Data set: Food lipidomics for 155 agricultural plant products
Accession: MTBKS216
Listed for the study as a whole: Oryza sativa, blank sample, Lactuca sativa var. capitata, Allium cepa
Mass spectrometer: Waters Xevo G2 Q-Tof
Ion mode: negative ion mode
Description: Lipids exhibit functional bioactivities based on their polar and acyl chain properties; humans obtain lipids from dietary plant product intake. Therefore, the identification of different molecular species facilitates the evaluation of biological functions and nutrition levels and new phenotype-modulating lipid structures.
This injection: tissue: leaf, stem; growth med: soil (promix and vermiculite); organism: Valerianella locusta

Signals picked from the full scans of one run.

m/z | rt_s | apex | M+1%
124.054 | 589 | 2.1e2 | -
939.542 | 590 | 2.2e2 | -
758.468 | 590 | 2.9e2 | -
696.483 | 590 | 2.0e2 | -
134.036 | 590 | 6.0e2 | -
197.807 | 591 | 6.4e2 | -
951.513 | 591 | 5.2e2 | 78
148.048 | 591 | 4.2e2 | -
693.460 | 591 | 3.2e2 | -
199.809 | 591 | 1.9e2 | -
672.484 | 591 | 4.0e2 | -
1051.900 | 591 | 2.8e2 | -
1052.896 | 591 | 3.3e2 | -
673.489 | 591 | 3.1e2 | -
1002.850 | 591 | 2.0e2 | -
123.057 | 591 | 2.2e2 | -
1052.872 | 592 | 3.9e2 | -
691.443 | 592 | 2.2e2 | -
101.934 | 592 | 2.1e2 | -
199.802 | 592 | 5.7e2 | -
219.849 | 592 | 3.6e2 | -
116.928 | 592 | 2.4e2 | -
160.844 | 592 | 1.9e2 | -
694.457 | 593 | 1.9e2 | -
430.635 | 593 | 2.8e2 | -
939.514 | 593 | 2.3e2 | -
1052.890 | 593 | 3.5e2 | -
951.508 | 593 | 3.4e2 | -
669.456 | 593 | 6.3e2 | -
299.199 | 593 | 2.2e2 | -
320.715 | 594 | 6.2e2 | -
231.933 | 594 | 2.1e2 | -
670.450 | 595 | 5.0e2 | -
182.834 | 595 | 4.6e2 | -
952.516 | 595 | 3.8e2 | -
146.878 | 595 | 2.0e2 | -
937.533 | 595 | 6.9e2 | -
197.811 | 595 | 4.7e2 | -
697.486 | 595 | 3.3e2 | -
318.715 | 595 | 2.3e2 | -
939.540 | 595 | 2.3e2 | -
139.008 | 595 | 3.3e2 | -
1464.030 | 595 | 3.1e2 | -
696.466 | 596 | 4.6e2 | -
138.018 | 596 | 2.4e2 | -
953.528 | 596 | 2.3e2 | -
938.539 | 596 | 3.8e2 | -
219.850 | 596 | 3.6e2 | -
199.808 | 596 | 2.7e2 | -
106.040 | 596 | 2.4e2 | -
137.005 | 596 | 2.0e2 | -
159.979 | 596 | 2.0e2 | -
951.525 | 596 | 3.3e2 | -
1462.038 | 596 | 2.7e2 | 118
485.284 | 596 | 1.8e2 | -
127.049 | 597 | 4.3e2 | -
288.756 | 597 | 1.9e2 | -
157.927 | 597 | 2.2e2 | -
169.875 | 597 | 1.9e2 | -
322.712 | 598 | 4.0e2 | -
134.030 | 598 | 3.9e2 | -
485.290 | 598 | 2.1e2 | -
150.068 | 598 | 1.9e2 | -
144.881 | 599 | 3.1e2 | -
324.716 | 599 | 2.2e2 | -
187.943 | 599 | 2.0e2 | -
1051.896 | 599 | 2.6e2 | -
139.007 | 599 | 2.0e2 | -
320.720 | 599 | 2.8e2 | -
159.978 | 599 | 2.2e2 | -
115.922 | 599 | 2.0e2 | -
134.896 | 600 | 2.4e2 | -
673.489 | 600 | 2.2e2 | -
142.886 | 600 | 3.1e2 | -
106.044 | 600 | 2.5e2 | -
124.053 | 600 | 1.9e2 | -
430.630 | 600 | 1.9e2 | -
670.461 | 601 | 2.1e2 | -
197.810 | 601 | 3.4e2 | -
125.036 | 601 | 1.8e2 | -
127.049 | 602 | 6.2e2 | -
219.847 | 602 | 6.1e2 | -
136.051 | 602 | 2.2e2 | -
696.481 | 602 | 3.6e2 | -
187.940 | 602 | 2.4e2 | -
952.512 | 602 | 2.1e2 | -
486.291 | 603 | 2.3e2 | -
132.057 | 603 | 2.1e2 | -
1221.023 | 603 | 2.3e2 | -
672.472 | 603 | 4.9e2 | -
142.883 | 603 | 4.4e2 | -
106.038 | 603 | 2.8e2 | -
951.517 | 603 | 2.6e2 | -
322.721 | 603 | 2.1e2 | -
698.483 | 603 | 1.9e2 | -
937.530 | 604 | 6.1e2 | 51
693.455 | 604 | 3.3e2 | -
199.807 | 604 | 2.9e2 | -
320.719 | 604 | 4.6e2 | -
243.950 | 604 | 2.2e2 | -
123.056 | 604 | 4.4e2 | -
151.049 | 604 | 2.2e2 | -
197.807 | 604 | 4.1e2 | -
696.467 | 604 | 3.6e2 | -
322.704 | 605 | 6.0e2 | -
146.966 | 605 | 2.5e2 | -
130.040 | 605 | 1.9e2 | -
1221.001 | 605 | 2.0e2 | -
669.462 | 605 | 6.4e2 | -
937.539 | 605 | 4.9e2 | -
195.811 | 605 | 3.2e2 | -
697.493 | 606 | 3.8e2 | -
939.527 | 606 | 3.2e2 | -
693.461 | 606 | 2.8e2 | -
127.052 | 606 | 1.9e2 | -
324.722 | 606 | 2.9e2 | -
231.929 | 606 | 2.6e2 | -
182.838 | 606 | 2.5e2 | -
107.025 | 606 | 2.2e2 | -
670.452 | 606 | 1.9e2 | -
322.714 | 607 | 3.5e2 | -
136.052 | 607 | 2.5e2 | -
169.880 | 607 | 2.4e2 | -
148.051 | 607 | 2.7e2 | -
187.944 | 607 | 1.8e2 | -
139.009 | 608 | 2.8e2 | -
669.449 | 608 | 7.5e2 | -
197.810 | 608 | 5.3e2 | -
697.484 | 609 | 3.6e2 | -
698.493 | 609 | 2.9e2 | -
937.538 | 609 | 8.4e2 | -
199.804 | 610 | 3.5e2 | -
670.465 | 610 | 3.0e2 | -
694.456 | 610 | 1.9e2 | -
124.052 | 610 | 2.5e2 | -
144.882 | 610 | 4.6e2 | -
182.833 | 610 | 2.2e2 | -
125.038 | 610 | 2.2e2 | -
137.036 | 611 | 2.1e2 | -
851.819 | 611 | 4.4e2 | -
693.454 | 611 | 4.8e2 | -
187.940 | 611 | 3.2e2 | -
144.927 | 611 | 3.6e2 | -
142.883 | 612 | 3.5e2 | -
134.037 | 612 | 2.9e2 | -
672.468 | 612 | 6.2e2 | -
115.920 | 612 | 2.9e2 | -
691.442 | 612 | 2.0e2 | -
219.846 | 612 | 4.0e2 | -
101.935 | 612 | 2.8e2 | -
693.443 | 612 | 2.5e2 | -
673.483 | 612 | 2.7e2 | -
159.977 | 613 | 2.8e2 | -
257.826 | 613 | 2.3e2 | -
123.054 | 613 | 1.8e2 | -
144.881 | 613 | 4.4e2 | -
146.965 | 613 | 2.0e2 | -
694.448 | 614 | 2.5e2 | -
194.082 | 614 | 2.2e2 | -
485.282 | 614 | 2.5e2 | -
197.808 | 614 | 6.5e2 | -
187.944 | 615 | 4.2e2 | -
696.480 | 615 | 3.6e2 | -
106.039 | 615 | 2.8e2 | -
219.949 | 615 | 2.2e2 | -
156.981 | 615 | 1.8e2 | -
952.517 | 615 | 3.3e2 | 55
255.823 | 615 | 2.8e2 | -
670.467 | 616 | 2.2e2 | -
130.040 | 616 | 4.3e2 | -
112.999 | 616 | 2.6e2 | -
670.453 | 616 | 2.3e2 | -
121.040 | 616 | 2.3e2 | -
221.845 | 616 | 1.8e2 | -
696.468 | 616 | 5.4e2 | -
951.522 | 616 | 4.9e2 | -
219.840 | 616 | 4.0e2 | -
320.712 | 616 | 3.5e2 | -
101.932 | 617 | 2.6e2 | -
322.715 | 617 | 5.1e2 | -
123.055 | 617 | 3.6e2 | -
695.472 | 618 | 8.0e2 | -
221.842 | 618 | 4.5e2 | -
224.905 | 618 | 2.2e2 | -
195.814 | 618 | 4.6e2 | -
142.883 | 618 | 4.1e2 | -
134.898 | 618 | 2.7e2 | -
231.929 | 618 | 2.2e2 | -
134.041 | 618 | 2.2e2 | -
137.013 | 618 | 3.8e2 | -
430.633 | 618 | 2.4e2 | -
693.447 | 619 | 3.7e2 | -
137.033 | 619 | 2.2e2 | -
318.716 | 620 | 2.2e2 | -
672.467 | 620 | 3.8e2 | -
123.056 | 620 | 3.1e2 | -
127.053 | 620 | 2.6e2 | -
670.456 | 621 | 3.3e2 | -
824.545 | 621 | 2.6e2 | -
199.803 | 621 | 4.7e2 | -
954.528 | 621 | 4.3e2 | -
124.053 | 621 | 3.6e2 | -
221.847 | 622 | 2.6e2 | -
691.436 | 622 | 2.5e2 | -
670.468 | 622 | 3.0e2 | -
146.965 | 622 | 2.8e2 | -
162.894 | 622 | 2.1e2 | -
485.281 | 622 | 2.1e2 | -
144.882 | 622 | 5.2e2 | -
697.485 | 623 | 4.0e2 | -
320.716 | 623 | 3.6e2 | -
923.882 | 623 | 3.3e2 | -
146.970 | 623 | 3.8e2 | -
693.450 | 623 | 3.8e2 | -
672.474 | 624 | 5.7e2 | -
670.448 | 624 | 2.3e2 | -
694.467 | 624 | 2.1e2 | -
197.807 | 624 | 6.4e2 | -
187.946 | 624 | 4.5e2 | -
106.041 | 624 | 7.2e2 | -
123.053 | 624 | 2.2e2 | -
938.545 | 625 | 7.8e2 | -
221.844 | 625 | 3.4e2 | -
255.823 | 625 | 2.0e2 | -
134.036 | 625 | 2.8e2 | -
182.837 | 626 | 2.8e2 | -
136.051 | 626 | 2.8e2 | -
826.566 | 626 | 2.4e2 | -
142.883 | 627 | 6.1e2 | -
195.811 | 627 | 3.5e2 | -
261.892 | 627 | 2.0e2 | -
123.058 | 627 | 3.6e2 | -
257.821 | 627 | 2.5e2 | -
134.895 | 627 | 2.5e2 | -
691.440 | 628 | 3.1e2 | -
120.060 | 628 | 2.1e2 | -
124.051 | 628 | 4.0e2 | -
952.523 | 628 | 3.2e2 | -
226.898 | 628 | 5.6e2 | -
800.551 | 628 | 4.6e2 | -
255.823 | 628 | 2.3e2 | -
923.883 | 628 | 2.2e2 | -
148.052 | 628 | 1.8e2 | -
696.473 | 628 | 7.6e2 | -
197.808 | 628 | 6.0e2 | -
219.847 | 628 | 4.7e2 | -
144.883 | 629 | 8.1e2 | -
699.497 | 629 | 2.6e2 | -
939.535 | 629 | 2.1e2 | -
691.429 | 629 | 4.9e2 | -
673.482 | 629 | 4.6e2 | -
318.722 | 629 | 2.4e2 | -
159.977 | 629 | 2.1e2 | -
693.450 | 629 | 5.9e2 | 49
286.762 | 629 | 1.8e2 | -
937.541 | 630 | 8.9e2 | -
139.008 | 630 | 2.3e2 | -
951.508 | 630 | 2.2e2 | -
320.720 | 630 | 4.0e2 | -
195.815 | 630 | 3.8e2 | -
200.858 | 630 | 2.4e2 | -
182.836 | 630 | 3.3e2 | -
199.804 | 630 | 2.3e2 | -
221.843 | 631 | 4.1e2 | -
698.483 | 631 | 3.5e2 | -
106.040 | 631 | 2.9e2 | -
288.756 | 631 | 1.9e2 | -
124.053 | 631 | 2.3e2 | -
181.939 | 632 | 2.8e2 | -
146.964 | 632 | 2.7e2 | -
201.957 | 632 | 2.3e2 | -
226.899 | 632 | 1.9e2 | -
280.922 | 632 | 2.1e2 | -
187.940 | 633 | 3.3e2 | -
231.936 | 633 | 2.0e2 | -
951.510 | 633 | 4.7e2 | -
937.544 | 633 | 5.7e2 | -
261.896 | 633 | 2.2e2 | -
199.811 | 634 | 2.3e2 | -
691.442 | 634 | 2.1e2 | -
938.544 | 634 | 5.5e2 | -
693.457 | 634 | 3.7e2 | -
201.959 | 634 | 3.3e2 | -
121.030 | 634 | 2.2e2 | -
696.469 | 634 | 5.0e2 | -
697.481 | 635 | 5.5e2 | 19
124.049 | 635 | 2.6e2 | -
197.809 | 635 | 4.7e2 | -
144.882 | 636 | 4.4e2 | -
671.458 | 636 | 8.6e2 | -
952.507 | 636 | 2.1e2 | -
137.035 | 636 | 1.8e2 | -
219.847 | 636 | 5.0e2 | -
324.715 | 636 | 1.9e2 | -
672.466 | 637 | 6.5e2 | -
673.487 | 637 | 2.7e2 | -
139.006 | 637 | 2.2e2 | -
106.040 | 637 | 2.4e2 | -
938.544 | 637 | 3.9e2 | -
282.916 | 637 | 3.8e2 | -
110.039 | 637 | 3.7e2 | -
201.954 | 637 | 3.4e2 | -
134.039 | 637 | 3.2e2 | -
163.061 | 637 | 2.0e2 | -
696.467 | 638 | 8.4e2 | -
144.879 | 638 | 5.6e2 | -
693.454 | 638 | 3.4e2 | -
159.976 | 638 | 2.2e2 | -
322.718 | 638 | 6.0e2 | -
219.843 | 638 | 3.2e2 | -
673.472 | 638 | 2.9e2 | -
879.856 | 639 | 5.3e2 | 30
951.515 | 639 | 3.6e2 | -
669.454 | 639 | 7.5e2 | -
322.714 | 639 | 5.6e2 | -
938.533 | 639 | 4.3e2 | 59
255.820 | 639 | 2.4e2 | -
146.877 | 639 | 4.7e2 | -
197.805 | 639 | 3.6e2 | -
144.883 | 639 | 4.8e2 | -
137.032 | 640 | 4.1e2 | -
134.041 | 640 | 2.3e2 | -
756.458 | 640 | 2.5e2 | -
148.053 | 640 | 2.2e2 | -
112.999 | 640 | 2.0e2 | -
195.813 | 641 | 4.0e2 | -
123.058 | 641 | 2.6e2 | -
937.535 | 641 | 4.4e2 | -
221.840 | 641 | 3.8e2 | -
187.947 | 641 | 2.0e2 | -
697.496 | 641 | 3.9e2 | -
697.474 | 641 | 3.4e2 | -
318.714 | 641 | 3.3e2 | -
670.444 | 642 | 3.6e2 | -
219.848 | 642 | 3.1e2 | -
157.928 | 642 | 6.0e2 | -
951.501 | 642 | 3.1e2 | -
937.502 | 643 | 4.6e2 | -
146.967 | 643 | 2.7e2 | -
136.053 | 644 | 5.8e2 | -
199.807 | 644 | 3.7e2 | -
106.042 | 644 | 3.7e2 | -
951.508 | 645 | 2.2e2 | -
142.885 | 645 | 3.8e2 | -
697.480 | 645 | 4.1e2 | 38
106.038 | 646 | 2.3e2 | -
123.058 | 646 | 2.3e2 | -
669.448 | 646 | 7.8e2 | -
696.458 | 646 | 6.0e2 | -
843.826 | 647 | 1.9e2 | -
952.529 | 647 | 2.4e2 | -
187.938 | 647 | 2.3e2 | -
324.721 | 648 | 2.8e2 | -
127.054 | 648 | 2.5e2 | -
697.489 | 648 | 3.8e2 | -
142.881 | 648 | 4.5e2 | -
219.850 | 648 | 4.0e2 | -
673.462 | 648 | 3.2e2 | -
134.040 | 648 | 2.0e2 | -
144.881 | 648 | 7.5e2 | -
696.479 | 649 | 5.2e2 | -
197.810 | 649 | 4.0e2 | -
148.054 | 649 | 1.9e2 | -
123.059 | 649 | 4.4e2 | -
221.845 | 649 | 4.9e2 | -
670.451 | 649 | 3.2e2 | -
952.509 | 649 | 8.9e2 | 40
199.806 | 650 | 2.1e2 | -
142.883 | 650 | 4.1e2 | -
320.709 | 650 | 3.9e2 | -
324.713 | 650 | 3.2e2 | -
672.480 | 650 | 6.5e2 | -
197.811 | 650 | 4.8e2 | -
322.719 | 650 | 3.8e2 | -
669.457 | 650 | 6.1e2 | -
112.999 | 651 | 2.0e2 | -
134.038 | 651 | 3.0e2 | -
696.463 | 651 | 5.2e2 | -
124.053 | 651 | 4.9e2 | -
162.895 | 651 | 3.0e2 | -
127.049 | 652 | 3.5e2 | -
322.716 | 652 | 3.0e2 | -
101.933 | 652 | 3.7e2 | -
119.949 | 652 | 2.0e2 | -
697.472 | 653 | 4.9e2 | -
282.919 | 653 | 2.2e2 | -
672.472 | 653 | 5.3e2 | -
123.058 | 653 | 4.7e2 | -
696.474 | 653 | 3.0e2 | -
485.288 | 653 | 2.7e2 | -
224.900 | 654 | 2.3e2 | -
158.893 | 655 | 2.9e2 | -
124.049 | 655 | 2.4e2 | -
130.041 | 655 | 2.8e2 | -
669.445 | 655 | 4.4e2 | -
691.433 | 655 | 2.6e2 | -
195.814 | 655 | 3.1e2 | -
669.456 | 656 | 7.4e2 | -
951.516 | 656 | 6.3e2 | -
953.532 | 656 | 2.8e2 | -
